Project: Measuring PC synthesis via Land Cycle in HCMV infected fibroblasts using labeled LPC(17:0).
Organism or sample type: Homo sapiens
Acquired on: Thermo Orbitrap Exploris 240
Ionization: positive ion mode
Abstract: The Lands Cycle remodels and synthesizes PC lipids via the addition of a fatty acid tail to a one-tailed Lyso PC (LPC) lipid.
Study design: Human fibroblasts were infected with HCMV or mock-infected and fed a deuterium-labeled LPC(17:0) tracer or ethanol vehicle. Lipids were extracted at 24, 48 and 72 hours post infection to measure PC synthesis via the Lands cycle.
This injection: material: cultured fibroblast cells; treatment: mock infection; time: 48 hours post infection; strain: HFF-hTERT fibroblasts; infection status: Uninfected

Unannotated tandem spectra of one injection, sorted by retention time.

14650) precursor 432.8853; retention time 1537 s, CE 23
  89.9838 / 83
  101.0855 / 94
  203.0710 / 100
  203.7801 / 100
  273.2285 / 100
  338.1723 / 97

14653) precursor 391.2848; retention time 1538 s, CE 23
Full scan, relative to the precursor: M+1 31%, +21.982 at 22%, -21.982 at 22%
  85.1192 / 89
  102.9673 / 99
  144.1648 / 100
  151.0304 / 79
  173.7874 / 89
  322.3177 / 83

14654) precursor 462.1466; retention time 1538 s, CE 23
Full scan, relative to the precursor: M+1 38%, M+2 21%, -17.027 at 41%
  73.9054 / 55
  116.8848 / 51
  202.0889 / 100
  228.9446 / 66
  230.2463 / 53
  243.8793 / 54

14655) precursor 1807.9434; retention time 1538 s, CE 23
  189.9377 / 48
  195.6349 / 52
  198.3422 / 53
  202.0886 / 100
  207.6942 / 51
  237.7528 / 50
  326.5258 / 49
  338.6057 / 49
  342.9451 / 48
  385.2479 / 50
  385.2834 / 49
  403.3622 / 54
  457.4005 / 49
  467.3084 / 49
  624.6721 / 74
  704.8988 / 55
  833.4970 / 53
  995.9808 / 54
  1037.0220 / 51
  1463.1118 / 53

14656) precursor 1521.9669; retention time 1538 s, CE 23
  164.1232 / 18
  173.9361 / 20
  431.3544 / 19
  447.7081 / 18
  866.0862 / 22
  1521.9766 / 100

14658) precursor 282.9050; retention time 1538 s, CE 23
  54.7808 / 88
  55.7854 / 81
  62.5397 / 100
  71.0518 / 83
  102.7379 / 86
  115.4726 / 82
  150.6216 / 79

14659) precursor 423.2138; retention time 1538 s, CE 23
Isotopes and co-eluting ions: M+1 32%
  50.2241 / 7
  50.6144 / 6
  51.8784 / 6
  57.3881 / 7
  61.8253 / 6
  66.4307 / 6
  79.1430 / 6
  96.4390 / 6
  106.4055 / 6
  112.6204 / 6
  122.4602 / 6
  239.9446 / 6
  273.9022 / 7
  423.2143 / 100

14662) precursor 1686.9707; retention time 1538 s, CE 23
  208.5112 / 74
  302.6123 / 84
  415.8679 / 85
  436.8883 / 83
  754.3632 / 100
  825.8769 / 98
  841.4833 / 92
  957.6784 / 93
  1250.8003 / 89
  1279.0472 / 86

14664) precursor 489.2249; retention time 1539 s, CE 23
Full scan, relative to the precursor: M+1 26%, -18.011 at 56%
  119.1461 / 6
  138.1061 / 6
  153.9309 / 5
  164.9330 / 7
  178.8658 / 5
  209.0526 / 6
  225.8399 / 6
  418.9960 / 8
  489.2247 / 100

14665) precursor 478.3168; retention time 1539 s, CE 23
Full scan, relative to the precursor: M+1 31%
  53.0178 / 92
  71.9747 / 95
  181.1580 / 94
  415.0769 / 100
  469.5487 / 93

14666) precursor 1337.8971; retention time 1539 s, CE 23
  197.1310 / 100
  203.1623 / 71
  328.9726 / 92
  404.4700 / 72
  626.3989 / 86

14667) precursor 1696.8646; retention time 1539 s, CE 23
  188.2829 / 89
  355.7241 / 86
  367.9199 / 88
  649.9142 / 100
  1395.3949 / 99

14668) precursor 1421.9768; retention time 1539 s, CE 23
  214.7968 / 16
  246.9470 / 13
  418.8885 / 14
  603.1288 / 14
  631.6213 / 15
  646.6746 / 13
  998.4177 / 17
  1097.2437 / 16
  1244.4890 / 16
  1421.9767 / 100

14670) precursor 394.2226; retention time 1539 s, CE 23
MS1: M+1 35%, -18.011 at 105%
  57.9332 / 100
  60.8993 / 79
  92.9655 / 78
  137.9399 / 82
  163.9705 / 76
  263.2702 / 83
  387.0211 / 80

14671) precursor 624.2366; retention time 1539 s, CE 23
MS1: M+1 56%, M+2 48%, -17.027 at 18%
  97.9603 / 55
  147.8242 / 51
  239.0953 / 100
  248.1393 / 52
  356.8143 / 50
  393.1395 / 54
  552.9137 / 53
  577.1308 / 65

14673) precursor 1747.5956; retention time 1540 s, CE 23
  151.2256 / 80
  161.1120 / 84
  164.5532 / 93
  254.6992 / 83
  339.9590 / 78
  640.9117 / 92
  706.8716 / 78
  735.8603 / 93
  739.5740 / 97
  881.0658 / 97
  1353.0153 / 100

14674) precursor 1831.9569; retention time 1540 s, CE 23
  165.3313 / 82
  165.7376 / 86
  215.8460 / 76
  218.5925 / 88
  219.1017 / 98
  276.9115 / 77
  344.2865 / 80
  397.7617 / 100
  666.3242 / 77
  1194.8304 / 91

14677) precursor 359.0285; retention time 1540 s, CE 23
  55.3491 / 87
  61.8205 / 82
  63.3172 / 96
  67.7546 / 100
  70.4334 / 87
  72.9200 / 90
  83.2673 / 78
  88.8221 / 81
  257.4330 / 97
  316.0529 / 91

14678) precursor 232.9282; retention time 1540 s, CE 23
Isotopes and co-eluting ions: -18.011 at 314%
  51.9008 / 88
  88.9782 / 100
  93.0239 / 85
  121.0864 / 89
  121.1606 / 89
  192.2338 / 80

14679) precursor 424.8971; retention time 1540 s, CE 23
  113.0596 / 100

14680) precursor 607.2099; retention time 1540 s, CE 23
  111.0703 / 96
  121.1090 / 97
  186.2110 / 95
  232.8320 / 100
  260.2745 / 82
  585.5837 / 88

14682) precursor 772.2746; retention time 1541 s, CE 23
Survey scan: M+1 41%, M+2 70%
  136.8867 / 57
  154.8545 / 66
  239.0947 / 75
  261.1088 / 66
  275.0257 / 58
  295.1026 / 100
  300.9181 / 66
  304.1857 / 61
  346.4134 / 60
  571.1391 / 64

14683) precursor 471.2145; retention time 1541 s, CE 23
  62.4579 / 20
  69.3897 / 19
  74.7834 / 20
  95.6198 / 17
  115.5354 / 22
  119.3150 / 20
  126.9763 / 18
  139.6146 / 21
  157.8688 / 23
  159.6748 / 21
  187.6761 / 19
  471.2148 / 100

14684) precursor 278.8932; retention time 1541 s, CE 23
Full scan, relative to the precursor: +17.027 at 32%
  54.9744 / 100
  148.0845 / 83

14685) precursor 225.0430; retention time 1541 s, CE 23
  134.9621 / 31
  151.9967 / 26
  210.7944 / 26
  225.0431 / 100

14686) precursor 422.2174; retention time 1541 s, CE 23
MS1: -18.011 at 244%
  130.1692 / 84
  143.0865 / 98
  203.0115 / 85
  221.0450 / 92
  282.1769 / 100

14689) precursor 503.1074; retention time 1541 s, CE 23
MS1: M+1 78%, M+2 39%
  62.9913 / 24
  75.9549 / 24
  87.8868 / 23
  128.9032 / 23
  147.9958 / 22
  148.0995 / 25
  167.0553 / 34
  281.0510 / 28
  299.0616 / 100
  359.0281 / 36
  415.0361 / 78

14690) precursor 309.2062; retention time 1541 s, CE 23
  63.9138 / 62
  195.0356 / 58
  202.0658 / 100
  271.9279 / 65

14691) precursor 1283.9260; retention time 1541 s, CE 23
  174.7859 / 96
  225.8852 / 86
  356.3344 / 93
  395.4383 / 91
  608.5153 / 89
  651.4781 / 100
  809.4589 / 85
  1232.3762 / 89

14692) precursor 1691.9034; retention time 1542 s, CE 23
  174.2905 / 82
  177.6781 / 81
  252.0728 / 85
  312.2685 / 72
  371.3489 / 81
  473.2159 / 73
  474.4275 / 81
  578.0367 / 100
  688.5621 / 77
  707.6072 / 75
  1140.9042 / 86

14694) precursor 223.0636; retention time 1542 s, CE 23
  50.2346 / 10
  50.6589 / 11
  74.7683 / 11
  82.2129 / 11
  83.2596 / 11
  107.1230 / 10
  128.6036 / 10
  131.6904 / 13
  223.0639 / 100

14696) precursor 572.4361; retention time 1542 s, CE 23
  65.7856 / 100
  66.5884 / 77
  87.9859 / 83
  129.2900 / 77
  133.0856 / 89
  137.8127 / 83
  148.7349 / 79

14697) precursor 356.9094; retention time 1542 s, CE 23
  59.0288 / 83
  100.0060 / 100
  121.1399 / 89
  134.9812 / 96
  226.9182 / 92

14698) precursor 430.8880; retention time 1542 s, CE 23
  53.9384 / 30
  95.9376 / 30
  352.3404 / 35
  360.0295 / 75
  361.0269 / 100

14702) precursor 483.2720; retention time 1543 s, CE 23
  56.5826 / 73
  56.5868 / 73
  59.8543 / 67
  69.3255 / 76
  83.2451 / 80
  84.5185 / 75
  99.6738 / 67
  112.4882 / 100
  135.2027 / 73
  215.2930 / 80
  220.4067 / 73
  418.6208 / 73

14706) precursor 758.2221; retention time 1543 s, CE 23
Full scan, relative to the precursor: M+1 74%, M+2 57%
  134.9129 / 4
  149.0451 / 13
  167.0556 / 10
  184.0736 / 4
  221.0845 / 13
  225.0437 / 8
  239.0952 / 15
  281.0510 / 26
  295.1032 / 11
  299.0616 / 100
  355.0696 / 43
  359.0284 / 37
  369.1200 / 5
  415.0363 / 47
  429.0891 / 66
  452.5137 / 3
  503.1064 / 52
  533.4208 / 4
  674.5217 / 4
  689.5198 / 4
  699.6503 / 5
  758.2196 / 8

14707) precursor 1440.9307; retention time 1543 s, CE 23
  245.0752 / 90
  353.1315 / 95
  361.1211 / 95
  391.7386 / 90
  467.9341 / 89
  525.1099 / 88
  988.0225 / 100

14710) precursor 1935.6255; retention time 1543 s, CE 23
  150.1461 / 87
  166.3995 / 73
  167.9687 / 74
  172.3890 / 84
  178.8840 / 87
  180.6947 / 77
  184.5938 / 84
  254.9748 / 85
  337.3803 / 100
  402.2629 / 92
  518.1296 / 84
  1241.7283 / 98
  1391.3442 / 96
  1818.4102 / 82
  1825.1216 / 95

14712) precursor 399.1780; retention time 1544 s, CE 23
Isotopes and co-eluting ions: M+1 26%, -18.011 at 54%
  52.0176 / 2
  52.0681 / 2
  53.0645 / 2
  67.0969 / 2
  150.1207 / 2
  236.2720 / 3
  388.0318 / 2
  399.1779 / 100

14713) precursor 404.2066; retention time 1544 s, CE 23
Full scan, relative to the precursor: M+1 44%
  66.9627 / 76
  83.9046 / 80
  89.9766 / 90
  167.9593 / 75
  253.2097 / 80
  369.4426 / 100

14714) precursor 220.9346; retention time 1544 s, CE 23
  88.8852 / 19
  90.9766 / 100
  119.8591 / 18

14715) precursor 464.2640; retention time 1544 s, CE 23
  71.9201 / 82
  77.0642 / 74
  164.8216 / 100
  180.9550 / 77
  210.2624 / 81
  218.9023 / 90
  395.9546 / 94

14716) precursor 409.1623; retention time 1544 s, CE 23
  63.6356 / 31
  68.2403 / 31
  79.4162 / 31
  80.8773 / 28
  88.2275 / 31
  89.3122 / 26
  108.2455 / 31
  228.5045 / 31
  341.0815 / 34
  409.1614 / 100

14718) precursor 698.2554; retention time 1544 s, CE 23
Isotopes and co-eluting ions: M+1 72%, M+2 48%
  80.9478 / 45
  83.0869 / 31
  90.0967 / 30
  144.0742 / 27
  149.0438 / 33
  149.9462 / 29
  153.0848 / 30
  209.9192 / 27
  221.0846 / 40
  239.0950 / 57
  295.1031 / 100
  307.9818 / 36
  369.1212 / 74
  420.5080 / 33
  541.8969 / 33

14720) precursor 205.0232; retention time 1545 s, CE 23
  88.9780 / 20
  205.0229 / 100

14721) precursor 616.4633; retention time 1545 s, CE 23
  80.9481 / 71
  95.8854 / 77
  223.7535 / 69
  247.1881 / 100
  515.9982 / 75
  518.3363 / 74

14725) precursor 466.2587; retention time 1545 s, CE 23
  53.9731 / 83
  68.9986 / 89
  101.9443 / 80
  103.1320 / 97
  112.0934 / 86
  193.8645 / 100
  208.7719 / 73
  226.0877 / 85

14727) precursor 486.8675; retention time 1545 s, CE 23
  55.0407 / 86
  80.0947 / 93
  83.0474 / 90
  129.8637 / 79
  133.9279 / 99
  148.0692 / 100
  260.2047 / 91
  312.9055 / 80
  468.3772 / 92

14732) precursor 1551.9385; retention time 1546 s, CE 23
  156.3275 / 77
  159.9053 / 75
  203.8411 / 79
  212.4711 / 70
  234.0057 / 61
  255.3257 / 75
  324.8188 / 78
  1127.9512 / 100

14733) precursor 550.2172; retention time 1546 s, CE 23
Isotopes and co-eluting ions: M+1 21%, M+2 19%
  217.9810 / 79
  241.2213 / 100
  252.2640 / 79
  357.8202 / 73
  450.6690 / 81

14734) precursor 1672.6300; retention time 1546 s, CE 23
  152.9307 / 55
  165.4243 / 52
  202.0886 / 100
  271.1901 / 50
  448.3139 / 53
  542.8793 / 54
  593.5950 / 50
  756.1248 / 58
  975.3402 / 56

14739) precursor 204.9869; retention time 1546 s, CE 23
  88.9782 / 15
  204.9869 / 100

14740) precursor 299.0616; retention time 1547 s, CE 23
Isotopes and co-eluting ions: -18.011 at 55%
  90.8821 / 38
  101.0167 / 49
  116.1335 / 41
  137.0502 / 40
  178.8544 / 39
  225.1268 / 77
  299.0623 / 100

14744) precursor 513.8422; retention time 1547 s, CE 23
  57.8225 / 74
  61.2099 / 81
  64.3467 / 73
  64.6286 / 76
  65.5881 / 73
  87.0252 / 77
  99.1626 / 100
  120.7425 / 80
  124.7869 / 80
  125.3888 / 85
  138.9551 / 75
  143.3243 / 78
  185.6963 / 84
  432.5865 / 78
  456.4967 / 80

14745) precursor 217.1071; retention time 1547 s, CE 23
  155.0704 / 32
  187.0383 / 12
  217.1065 / 100

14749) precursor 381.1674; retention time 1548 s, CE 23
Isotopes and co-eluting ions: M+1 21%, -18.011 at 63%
  62.8467 / 6
  63.4664 / 8
  84.7138 / 7
  89.1147 / 6
  124.7921 / 7
  145.5586 / 8
  172.3444 / 7
  212.4640 / 8
  381.1674 / 100

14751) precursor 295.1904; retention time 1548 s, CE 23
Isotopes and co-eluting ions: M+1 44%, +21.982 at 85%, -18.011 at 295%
  65.4747 / 89
  73.1621 / 86
  77.7367 / 98
  83.2518 / 83
  90.8262 / 93
  100.2200 / 96
  103.7427 / 100
  126.3120 / 95
  192.5832 / 87
  274.2702 / 98

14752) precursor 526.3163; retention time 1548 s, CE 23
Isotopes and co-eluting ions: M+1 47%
  189.1532 / 59
  202.0656 / 100
  217.9580 / 54
  230.9524 / 49
  249.7459 / 58
  278.2562 / 58

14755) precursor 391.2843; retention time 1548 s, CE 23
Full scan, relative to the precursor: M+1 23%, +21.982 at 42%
  84.8828 / 94
  91.0458 / 84
  97.8890 / 73
  154.1066 / 78
  212.1852 / 79
  217.1766 / 100

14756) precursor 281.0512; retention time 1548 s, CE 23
  87.0237 / 23
  197.0581 / 28
  203.0711 / 22
  281.0514 / 100

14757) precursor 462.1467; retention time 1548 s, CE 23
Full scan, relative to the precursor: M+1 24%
  58.9363 / 96
  98.0293 / 86
  108.0502 / 96
  180.1112 / 94
  219.1390 / 92
  323.1317 / 100

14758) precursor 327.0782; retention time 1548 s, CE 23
  90.9744 / 29
  98.8815 / 23
  120.0361 / 26
  153.8229 / 27
  212.9293 / 21
  261.1390 / 23
  327.0788 / 100

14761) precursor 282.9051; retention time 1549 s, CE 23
  61.1445 / 87
  73.9707 / 98
  101.3899 / 93
  146.5727 / 99
  148.8826 / 100
